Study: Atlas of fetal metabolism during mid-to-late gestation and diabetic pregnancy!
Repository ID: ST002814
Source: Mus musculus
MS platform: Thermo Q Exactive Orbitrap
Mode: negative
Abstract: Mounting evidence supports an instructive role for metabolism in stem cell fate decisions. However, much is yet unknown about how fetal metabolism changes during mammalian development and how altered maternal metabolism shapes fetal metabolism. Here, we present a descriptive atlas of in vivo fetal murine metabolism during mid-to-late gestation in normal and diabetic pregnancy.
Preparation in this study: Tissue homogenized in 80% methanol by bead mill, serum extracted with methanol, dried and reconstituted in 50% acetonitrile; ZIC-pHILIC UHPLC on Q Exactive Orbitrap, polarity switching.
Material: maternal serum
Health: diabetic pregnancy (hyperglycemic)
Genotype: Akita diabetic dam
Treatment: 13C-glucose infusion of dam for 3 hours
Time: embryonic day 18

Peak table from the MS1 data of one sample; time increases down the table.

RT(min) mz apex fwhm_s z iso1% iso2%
2.58 241.082 1.8e5 37 - - -
2.58 146.026 1.4e5 43 - - -
2.58 98.954 1.3e5 15 - - -
2.58 99.007 8.7e4 52 - - -
2.58 233.102 4.5e4 52 - - -
2.58 249.006 3.7e4 42 - - -
2.58 182.973 3.4e4 93 - - -
2.63 176.037 4.1e5 46 - - -
2.63 727.369 6.5e4 27 - - -
2.63 185.044 4.6e4 114 - - -
2.63 105.054 4.3e4 112 - - -
2.63 295.081 4.0e4 46 - - -
2.68 337.037 1.1e5 34 - - -
2.68 164.898 7.2e4 15 - - -
2.68 217.070 4.0e4 58 - - -
2.68 235.117 4.0e4 46 - - -
2.68 637.338 3.8e4 21 - - -
2.68 233.577 2.7e4 27 - - -
2.73 242.981 2.3e5 42 - - -
2.73 361.044 1.7e5 55 - - -
2.73 162.901 1.1e5 18 - - -
2.73 186.075 1.0e5 58 - - -
2.73 134.045 6.9e4 37 - - -
2.73 174.021 4.1e4 34 - - -
2.73 156.044 2.6e4 15 - - -
2.73 189.094 2.3e4 43 - - -
2.78 144.065 4.7e5 52 1 7 -
2.78 263.058 2.4e5 49 - - -
2.78 138.054 4.7e4 46 - - -
2.83 231.076 2.8e5 43 1 14 -
2.83 96.958 1.3e5 22 - - -
2.83 367.080 1.2e5 16 - - -
2.83 229.118 7.1e4 58 - - -
2.83 211.036 7.1e4 46 - - -
2.83 127.038 7.0e4 73 - - -
2.83 168.029 6.0e4 52 - - -
2.83 173.044 5.8e4 133 - - -
2.83 152.985 4.4e4 28 - - -
2.83 199.016 4.0e4 22 - - -
2.83 182.929 3.5e4 22 - - -
2.83 404.191 3.4e4 40 - - -
2.83 184.988 3.0e4 25 - - -
2.83 188.055 2.4e4 16 - - -
2.83 191.091 2.2e4 16 - - -
2.88 113.034 1.3e5 25 - - -
2.88 194.044 8.0e4 22 - - -
2.88 151.005 6.7e4 47 - - -
2.88 144.011 6.6e4 43 - - -
2.88 100.021 5.9e4 43 - - -
2.88 124.975 5.5e4 22 - - -
2.88 161.080 5.3e4 70 - - -
2.88 298.955 4.9e4 37 - - -
2.88 124.985 3.8e4 13 - - -
2.88 336.078 3.7e4 22 - - -
2.88 125.989 3.7e4 19 - - -
2.88 214.118 2.7e4 25 - - -
2.94 85.028 5.2e5 40 1 5 4
2.94 204.980 2.0e5 19 - - -
2.94 177.021 1.9e5 34 - - -
2.94 199.060 1.7e5 19 - - -
2.94 155.070 1.5e5 19 - - -
2.94 186.054 1.1e5 43 - - -
2.94 172.060 9.3e4 56 - - -
2.94 182.954 8.4e4 58 - - -
2.94 154.062 7.6e4 15 - - -
2.94 137.034 5.8e4 59 - - -
2.94 116.958 5.5e4 271 - - -
2.94 125.023 4.5e4 46 - - -
2.94 124.952 4.1e4 19 - - -
2.94 176.985 3.6e4 31 - - -
2.94 193.060 3.4e4 37 - - -
2.94 224.031 3.4e4 28 - - -
2.94 169.049 3.2e4 65 - - -
2.94 184.951 3.1e4 103 - - -
2.94 246.006 3.0e4 15 - - -
2.94 97.064 2.6e4 12 - - -
2.99 188.091 2.3e5 98 - - -
2.99 119.070 1.8e5 28 - - -
2.99 353.064 1.0e5 22 - - -
2.99 169.016 5.0e4 28 - - -
2.99 280.137 4.7e4 28 - - -
2.99 243.134 4.6e4 103 - - -
2.99 284.088 3.9e4 37 - - -
2.99 184.893 3.1e4 12 - - -
3.04 152.045 5.2e4 34 - - -
3.04 713.354 4.0e4 12 - - -
3.04 573.359 2.9e4 34 - - -
3.04 210.043 2.6e4 25 - - -
3.04 281.088 2.0e4 19 - - -
3.09 112.959 6.2e4 280 - - -
3.09 197.962 4.4e4 22 - - -
3.09 255.087 4.2e4 37 - - -
3.09 445.076 4.1e4 28 - - -
3.09 353.195 3.3e4 47 - - -
3.09 277.118 3.1e4 49 - - -
3.09 191.081 3.1e4 37 - - -
3.09 232.118 3.1e4 57 - - -
3.09 192.032 3.0e4 37 - - -
3.09 114.054 2.0e4 60 - - -
3.14 190.049 1.4e5 44 - - -
